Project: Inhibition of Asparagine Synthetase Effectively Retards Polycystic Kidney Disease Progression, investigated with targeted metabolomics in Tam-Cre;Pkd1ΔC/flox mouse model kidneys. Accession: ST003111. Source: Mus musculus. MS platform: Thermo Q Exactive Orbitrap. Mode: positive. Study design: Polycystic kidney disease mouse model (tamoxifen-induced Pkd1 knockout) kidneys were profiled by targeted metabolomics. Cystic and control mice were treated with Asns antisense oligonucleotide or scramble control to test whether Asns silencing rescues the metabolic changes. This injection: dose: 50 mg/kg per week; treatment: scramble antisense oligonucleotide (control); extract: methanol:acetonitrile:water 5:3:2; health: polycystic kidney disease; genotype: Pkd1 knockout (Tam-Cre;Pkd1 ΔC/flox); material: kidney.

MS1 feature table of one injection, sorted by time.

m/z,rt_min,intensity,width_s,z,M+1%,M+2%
168.444,0.58,1.5e5,2,-,-,-
149.956,0.58,1.4e5,2,-,-,-
126.595,0.58,1.4e5,2,-,-,-
99.044,0.58,6.2e4,2,-,-,-
250.960,0.58,1.3e5,2,-,-,-
272.942,0.58,1.0e5,2,-,-,-
252.163,0.58,7.9e4,2,-,-,-
228.614,0.58,6.0e4,2,-,-,-
149.597,0.59,5.6e5,2,-,-,-
408.690,0.59,1.9e5,2,2,28,-
150.099,0.59,9.9e4,2,-,-,-
258.619,0.59,6.6e4,2,-,-,-
222.608,0.59,5.2e4,1,-,-,-
129.139,0.59,5.2e4,2,-,-,-
215.103,0.59,1.1e6,2,2,20,-
92.040,0.59,1.4e5,2,-,-,-
204.585,0.59,1.4e5,1,-,-,-
207.105,0.59,1.1e5,2,-,-,-
97.053,0.59,8.1e4,2,-,-,-
103.053,0.59,7.7e4,2,-,-,-
103.055,0.59,7.6e4,2,-,-,-
95.546,0.59,7.4e4,1,-,-,-
170.041,0.59,7.3e4,2,-,-,-
82.022,0.59,6.7e4,2,-,-,-
227.944,0.59,6.3e4,2,-,-,-
101.012,0.59,5.7e4,2,-,-,-
81.521,0.60,1.6e6,1,-,-,-
128.019,0.60,1.6e6,2,1,3,15
83.039,0.60,1.4e6,2,-,-,-
114.061,0.60,1.1e6,1,-,-,-
110.009,0.60,1.0e6,2,1,4,14
95.044,0.60,1.0e6,2,-,-,-
102.553,0.60,9.1e5,2,-,-,-
123.040,0.60,8.9e5,2,1,13,13
94.546,0.60,8.1e5,2,-,-,-
96.553,0.60,7.8e5,2,-,-,-
102.034,0.60,7.3e5,1,-,-,-
74.531,0.60,7.2e5,2,-,-,-
298.097,0.60,6.4e5,1,1,10,-
74.032,0.60,6.2e5,2,-,-,-
125.986,0.60,6.2e5,1,-,-,-
314.104,0.60,5.8e5,1,-,-,-
79.018,0.60,5.6e5,2,-,-,-
152.036,0.60,5.5e5,2,1,11,-
70.013,0.60,5.1e5,1,-,-,-
94.547,0.60,4.5e5,2,-,-,-
121.570,0.60,3.6e5,2,-,-,-
126.103,0.60,3.3e5,2,-,-,-
99.531,0.60,3.2e5,2,-,-,-
100.025,0.60,3.0e5,2,1,9,14
198.087,0.60,2.8e5,1,-,-,-
74.033,0.60,2.8e5,2,-,-,-
89.545,0.60,2.8e5,2,-,-,-
91.543,0.60,2.7e5,2,-,-,-
242.000,0.60,2.6e5,1,1,20,20
243.604,0.60,2.6e5,1,-,-,-
325.089,0.60,2.3e5,1,-,-,-
163.084,0.60,2.3e5,1,-,-,-
169.046,0.60,1.9e5,2,-,-,-
325.161,0.60,1.9e5,1,-,-,-
143.997,0.60,1.9e5,2,-,-,-
72.028,0.60,1.8e5,2,-,-,-
84.038,0.60,1.8e5,2,-,-,-
103.552,0.60,1.5e5,2,-,-,-
141.051,0.60,1.4e5,2,-,-,-
202.629,0.60,1.4e5,1,-,-,-
82.014,0.60,1.4e5,2,-,-,-
200.076,0.60,1.3e5,1,-,-,-
163.108,0.60,1.3e5,1,-,-,-
104.542,0.60,1.2e5,1,-,-,-
146.030,0.60,1.2e5,2,-,-,-
257.124,0.60,1.2e5,1,-,-,-
110.542,0.60,1.1e5,2,-,-,-
114.562,0.60,1.1e5,1,-,-,-
97.552,0.60,1.1e5,2,-,-,-
139.098,0.60,1.0e5,2,-,-,-
109.579,0.60,1.0e5,2,-,-,-
244.947,0.60,8.8e4,2,-,-,-
342.139,0.60,8.3e4,1,-,-,-
149.953,0.60,8.2e4,1,-,-,-
429.198,0.60,7.2e4,1,-,-,-
255.939,0.60,7.2e4,2,-,-,-
85.045,0.60,6.8e4,2,-,-,-
115.087,0.60,6.5e4,1,-,-,-
233.618,0.60,5.8e4,2,-,-,-
84.960,0.60,5.8e4,1,-,-,-
176.013,0.60,5.5e4,1,-,-,-
97.055,0.60,5.2e4,2,-,-,-
212.103,0.60,1.4e6,2,1,10,-
146.165,0.60,9.3e5,2,-,-,-
241.130,0.60,6.8e5,2,1,14,-
112.087,0.60,4.3e5,3,-,-,-
130.086,0.60,3.6e5,2,-,-,-
174.118,0.60,3.2e5,3,-,-,-
167.013,0.60,3.1e5,1,-,-,-
158.003,0.60,2.8e5,2,-,-,-
133.097,0.60,2.4e5,1,-,-,-
129.020,0.60,2.4e5,2,-,-,-
309.166,0.60,2.3e5,1,-,-,-
265.016,0.60,1.9e5,2,-,-,-
229.155,0.60,1.7e5,2,-,-,-
206.097,0.60,1.5e5,2,-,-,-
627.201,0.60,1.4e5,1,-,-,-
71.529,0.60,1.4e5,3,-,-,-
124.096,0.60,1.3e5,2,-,-,-
89.107,0.60,1.1e5,2,-,-,-
168.051,0.60,1.1e5,2,-,-,-
203.223,0.60,1.1e5,1,-,-,-
161.128,0.60,9.8e4,2,-,-,-
72.081,0.60,9.8e4,1,-,-,-
168.113,0.60,9.3e4,1,-,-,-
239.967,0.60,7.7e4,1,-,-,-
234.608,0.60,5.5e4,1,-,-,-
319.161,0.61,1.6e5,3,-,-,-
176.122,0.61,1.1e5,3,-,-,-
140.068,0.61,8.8e4,3,-,-,-
122.925,0.61,1.8e6,1,-,-,-
272.944,0.61,6.9e5,1,-,-,-
106.951,0.61,6.6e5,1,-,-,-
355.155,0.61,6.5e5,2,1,14,-
204.957,0.61,5.7e5,1,-,-,-
288.918,0.61,4.0e5,1,-,-,-
340.932,0.61,3.9e5,1,-,-,-
298.187,0.61,3.2e5,2,-,-,-
178.059,0.61,3.0e5,2,-,-,-
424.893,0.61,2.8e5,1,-,-,-
356.905,0.61,2.4e5,1,-,-,-
408.919,0.61,2.4e5,1,-,-,-
476.907,0.61,2.3e5,1,-,-,-
492.881,0.61,2.0e5,1,-,-,-
220.935,0.61,1.9e5,1,-,-,-
440.868,0.61,1.8e5,2,-,-,-
263.111,0.61,1.7e5,2,-,-,-
628.856,0.61,1.7e5,1,-,-,-
169.095,0.61,1.6e5,2,-,-,-
560.868,0.61,1.5e5,1,-,-,-
304.895,0.61,1.3e5,2,-,-,-
508.856,0.61,1.2e5,1,-,-,-
712.818,0.61,1.1e5,1,-,-,-
372.881,0.61,1.0e5,1,-,-,-
245.186,0.61,9.0e4,2,-,-,-
249.096,0.61,6.7e4,1,-,-,-
200.041,0.62,2.2e5,2,-,-,-
576.843,0.62,1.6e5,1,-,-,-
219.083,0.62,1.3e5,2,-,-,-
320.869,0.62,1.0e5,2,-,-,-
285.093,0.62,9.0e4,1,-,-,-
456.843,0.62,7.6e4,2,-,-,-
388.856,0.62,7.4e4,1,-,-,-
660.805,0.62,7.2e4,1,-,-,-
592.817,0.62,5.7e4,1,-,-,-
170.092,0.62,1.1e6,3,-,-,-
188.176,0.62,6.3e5,2,-,-,-
692.831,0.62,3.3e5,1,-,-,-
156.042,0.62,3.3e5,2,-,-,-
770.851,0.62,3.1e5,1,-,-,-
246.181,0.62,3.0e5,2,-,-,-
624.843,0.62,2.3e5,1,-,-,-
205.155,0.62,2.1e5,2,-,-,-
836.792,0.62,1.9e5,1,1,38,-
216.015,0.62,1.9e5,2,-,-,-
794.812,0.62,1.7e5,1,-,-,-
684.844,0.62,1.7e5,1,-,-,-
828.806,0.62,1.6e5,1,-,-,-
207.051,0.62,1.1e5,2,-,-,-
214.056,0.62,1.1e5,2,-,-,-
284.137,0.62,1.1e5,1,-,-,-
336.016,0.62,9.8e4,2,-,-,-
268.028,0.62,7.7e4,1,-,-,-
189.160,0.62,1.7e6,2,1,10,-
650.850,0.62,1.6e6,2,1,12,7
294.939,0.62,1.4e6,2,-,-,-
498.901,0.62,1.3e6,2,1,8,-
802.799,0.62,1.2e6,2,1,20,13
718.838,0.62,1.1e6,2,1,14,8
265.112,0.62,1.1e6,2,1,12,-
566.889,0.62,9.9e5,2,1,13,-
870.786,0.62,7.2e5,2,1,18,15
786.825,0.62,6.9e5,2,1,14,-
634.876,0.62,6.8e5,2,-,-,-
674.811,0.62,5.8e5,2,1,33,-
742.798,0.62,5.7e5,1,1,46,-
702.864,0.62,5.1e5,2,-,-,-
700.818,0.62,5.0e5,2,1,30,-
954.748,0.62,4.8e5,1,-,-,-
854.812,0.62,4.5e5,2,1,18,-
810.786,0.62,4.4e5,1,1,42,-
776.792,0.62,4.4e5,1,1,45,-
938.774,0.62,4.3e5,2,1,19,-
860.754,0.62,3.3e5,1,1,67,-
844.780,0.62,3.3e5,1,1,42,-
852.766,0.62,3.2e5,1,1,68,-
658.837,0.62,2.9e5,1,-,-,-
768.805,0.62,2.9e5,2,1,55,-
894.747,0.62,2.7e5,1,1,81,-
632.830,0.62,2.5e5,1,-,-,-
726.825,0.62,2.4e5,1,-,-,-
922.800,0.62,2.2e5,2,-,-,-
928.741,0.62,1.9e5,1,1,73,-
912.767,0.62,1.8e5,1,-,-,-
838.839,0.62,1.8e5,1,-,-,-
197.101,0.62,1.4e5,2,-,-,-
743.300,0.62,1.3e5,1,-,-,-
946.761,0.62,1.3e5,1,-,-,-
701.319,0.62,1.2e5,1,2,128,-
351.989,0.62,8.6e4,1,-,-,-
81.646,0.62,8.2e4,1,-,-,-
667.326,0.62,8.1e4,1,-,-,-
83.022,0.62,7.5e4,1,-,-,-
72.317,0.62,7.3e4,1,-,-,-
281.107,0.62,6.8e4,1,-,-,-
342.861,0.63,1.7e6,1,-,-,-
175.119,0.63,1.6e6,4,-,-,-
750.785,0.63,1.6e6,1,1,27,21
818.773,0.63,1.4e6,1,1,22,20
425.215,0.63,1.4e6,3,1,24,-
124.923,0.63,1.3e6,2,-,-,-
441.188,0.63,1.2e6,2,1,21,9
766.759,0.63,1.2e6,1,1,28,25
698.772,0.63,1.2e6,1,1,24,28
494.810,0.63,1.1e6,1,-,-,-
630.784,0.63,1.1e6,1,-,-,-
834.747,0.63,1.1e6,1,-,-,-
562.797,0.63,9.2e5,1,-,-,-
886.760,0.63,8.7e5,1,1,25,22
426.822,0.63,8.1e5,1,-,-,-
206.886,0.63,7.1e5,2,-,-,-
902.734,0.63,7.0e5,1,1,33,29
84.911,0.63,7.0e5,2,-,-,-
716.792,0.63,5.7e5,1,1,47,-
708.805,0.63,5.2e5,2,1,42,-
784.779,0.63,5.1e5,1,1,66,-
782.734,0.63,5.0e5,1,-,-,-
714.746,0.63,4.8e5,1,-,-,-
724.779,0.63,4.8e5,1,1,59,-
192.910,0.63,4.6e5,1,-,-,-
732.766,0.63,4.6e5,1,1,58,-
758.772,0.63,4.4e5,1,-,-,-
646.758,0.63,4.3e5,1,-,-,-
690.785,0.63,4.2e5,1,1,63,-
850.721,0.63,4.2e5,1,1,42,40
970.722,0.63,4.1e5,1,-,-,-
309.125,0.63,4.0e5,2,1,26,-
792.766,0.63,3.9e5,1,1,67,-
616.808,0.63,3.8e5,1,-,-,-
826.760,0.63,3.8e5,1,1,84,-
344.859,0.63,3.7e5,1,-,-,-
918.709,0.63,3.6e5,1,-,-,-
759.772,0.63,3.5e5,1,-,-,-
868.741,0.63,3.3e5,1,1,51,-
496.807,0.63,3.2e5,1,-,-,-
800.753,0.63,3.2e5,1,1,66,-
648.804,0.63,3.2e5,1,1,63,-
640.817,0.63,3.1e5,1,1,46,-
774.747,0.63,3.0e5,1,-,-,-
86.909,0.63,2.9e5,2,-,-,-
836.746,0.63,2.8e5,1,-,-,-
564.795,0.63,2.7e5,1,-,-,-
656.791,0.63,2.6e5,1,-,-,-
632.783,0.63,2.6e5,1,-,-,-
878.773,0.63,2.4e5,1,1,50,-
808.740,0.63,2.4e5,1,1,71,-
357.250,0.63,2.2e5,1,-,-,-
740.753,0.63,2.2e5,1,-,-,-
176.936,0.63,2.0e5,2,-,-,-
108.949,0.63,2.0e5,2,-,-,-
784.732,0.63,2.0e5,1,-,-,-
716.744,0.63,1.9e5,1,-,-,-
910.721,0.63,1.8e5,1,-,-,-
816.727,0.63,1.8e5,1,-,-,-
706.759,0.63,1.7e5,1,1,73,-
664.778,0.63,1.7e5,1,-,-,-
717.293,0.63,1.7e5,1,-,-,-
751.287,0.63,1.6e5,1,-,-,-
962.735,0.63,1.6e5,1,-,-,-
648.757,0.63,1.4e5,1,-,-,-
192.074,0.63,1.4e5,2,-,-,-
937.727,0.63,1.4e5,1,-,-,-
877.727,0.63,1.4e5,1,-,-,-
944.716,0.63,1.4e5,1,-,-,-
235.057,0.63,1.4e5,2,-,-,-
606.823,0.63,1.3e5,1,-,-,-
920.707,0.63,1.2e5,1,-,-,-
74.092,0.63,1.2e5,1,-,-,-
956.748,0.63,1.1e5,1,-,-,-
66.538,0.63,1.1e5,1,-,-,-
230.030,0.63,1.0e5,1,-,-,-
213.075,0.63,1.0e5,2,-,-,-
135.003,0.63,7.9e4,2,-,-,-
139.048,0.63,5.7e4,2,-,-,-
290.847,0.63,5.3e5,1,-,-,-
358.835,0.63,4.3e5,1,-,-,-
106.086,0.63,4.1e5,1,-,-,-
247.165,0.63,3.1e5,1,-,-,-
144.063,0.63,3.0e5,1,-,-,-
510.784,0.63,2.6e5,1,-,-,-
578.771,0.63,2.4e5,1,-,-,-
365.193,0.63,1.9e5,2,-,-,-
428.820,0.63,1.9e5,1,-,-,-
179.128,0.63,1.6e5,2,-,-,-
208.884,0.63,1.5e5,1,-,-,-
292.845,0.63,1.4e5,1,-,-,-
151.626,0.63,1.3e5,2,-,-,-
381.167,0.63,1.1e5,2,-,-,-
293.151,0.63,5.5e4,2,-,-,-
122.081,0.64,7.2e5,2,-,-,-
185.990,0.64,6.3e5,1,-,-,-
150.112,0.64,4.0e5,2,-,-,-
203.053,0.64,1.2e6,1,-,-,-
179.982,0.64,7.3e5,1,-,-,-
219.026,0.64,5.2e5,1,-,-,-
219.134,0.64,4.7e5,2,-,-,-
273.119,0.64,4.5e5,1,-,-,-
389.132,0.64,4.3e5,1,-,-,-
108.571,0.64,2.5e5,2,-,-,-
185.128,0.64,2.0e5,2,-,-,-
298.053,0.64,1.4e5,2,-,-,-
335.135,0.64,8.7e4,1,-,-,-
443.062,0.65,1.1e6,1,-,-,-
185.032,0.65,9.8e5,2,-,-,-
203.150,0.65,9.0e5,1,-,-,-
262.140,0.65,7.9e5,2,1,15,-
552.103,0.65,7.2e5,1,-,-,-
221.019,0.65,6.8e5,1,-,-,-
546.126,0.65,5.3e5,1,-,-,-
210.134,0.65,5.2e5,2,-,-,-
414.038,0.65,4.7e5,1,-,-,-
285.121,0.65,4.3e5,1,-,-,-
289.023,0.65,4.1e5,1,-,-,-
420.015,0.65,3.7e5,1,-,-,-
357.082,0.65,3.4e5,1,-,-,-
347.044,0.65,3.3e5,2,-,-,-
511.096,0.65,3.2e5,1,-,-,-
241.031,0.65,3.0e5,2,-,-,-
268.103,0.65,2.3e5,2,-,-,-
399.144,0.65,1.8e5,2,-,-,-
281.089,0.65,1.6e5,1,-,-,-
331.070,0.65,1.2e6,1,-,-,-
106.050,0.65,1.2e6,1,-,-,-
201.054,0.65,1.0e6,1,-,-,-
104.071,0.65,9.9e5,2,-,-,-
662.210,0.65,8.5e5,1,-,-,-
399.129,0.65,7.5e5,1,-,-,-
367.139,0.65,6.5e5,1,-,-,-
198.053,0.65,6.2e5,2,-,-,-
489.115,0.65,6.0e5,2,-,-,-
267.041,0.65,5.4e5,1,-,-,-
273.018,0.65,5.0e5,1,-,-,-
311.102,0.65,5.0e5,2,-,-,-
133.061,0.65,4.5e5,1,-,-,-
309.129,0.65,4.3e5,1,-,-,-
546.096,0.65,4.3e5,1,-,-,-
488.074,0.65,4.1e5,1,-,-,-
473.166,0.65,4.0e5,1,-,-,-
160.097,0.65,3.3e5,1,-,-,-
392.056,0.65,3.0e5,1,-,-,-
325.092,0.65,2.8e5,1,-,-,-
568.077,0.65,2.7e5,1,-,-,-
213.026,0.65,2.0e5,1,-,-,-
165.974,0.65,2.0e5,1,-,-,-
233.149,0.65,2.0e5,1,-,-,-
435.989,0.65,1.9e5,1,-,-,-
482.198,0.65,1.8e5,2,-,-,-
131.501,0.65,1.3e5,2,-,-,-
110.027,0.66,1.8e6,1,-,-,-
523.048,0.66,1.4e6,1,-,-,-
508.139,0.66,1.2e6,1,-,-,-
273.075,0.66,1.1e6,1,-,-,-
259.108,0.66,1.1e6,1,-,-,-
150.065,0.66,9.9e5,1,-,-,-
259.059,0.66,9.2e5,1,-,-,-
655.136,0.66,8.6e5,1,-,-,-
215.070,0.66,7.8e5,1,-,-,-
376.051,0.66,7.8e5,1,-,-,-
76.076,0.66,7.7e5,1,-,-,-
116.034,0.66,7.4e5,1,-,-,-
517.070,0.66,7.3e5,1,-,-,-
383.125,0.66,6.7e5,1,-,-,-
247.140,0.66,6.4e5,1,-,-,-
176.103,0.66,6.1e5,1,-,-,-
773.078,0.66,5.9e5,1,-,-,-
414.007,0.66,5.7e5,1,-,-,-
758.168,0.66,5.0e5,1,-,-,-
539.022,0.66,4.8e5,1,-,-,-
88.039,0.66,4.7e5,1,-,-,-
159.076,0.66,4.5e5,1,-,-,-
180.087,0.66,3.9e5,1,-,-,-
649.159,0.66,3.7e5,1,-,-,-
177.032,0.66,3.6e5,1,-,-,-
244.094,0.66,3.4e5,2,-,-,-
125.000,0.66,3.3e5,1,-,-,-
400.029,0.66,3.1e5,1,-,-,-
103.039,0.66,2.7e5,1,-,-,-
425.044,0.66,2.6e5,1,-,-,-
429.091,0.66,2.4e5,1,-,-,-
220.968,0.66,2.3e5,1,-,-,-
74.060,0.66,1.5e6,1,-,-,-
242.562,0.66,1.3e6,1,-,-,-
284.080,0.66,1.3e6,1,-,-,-
389.180,0.66,1.3e6,1,-,-,-
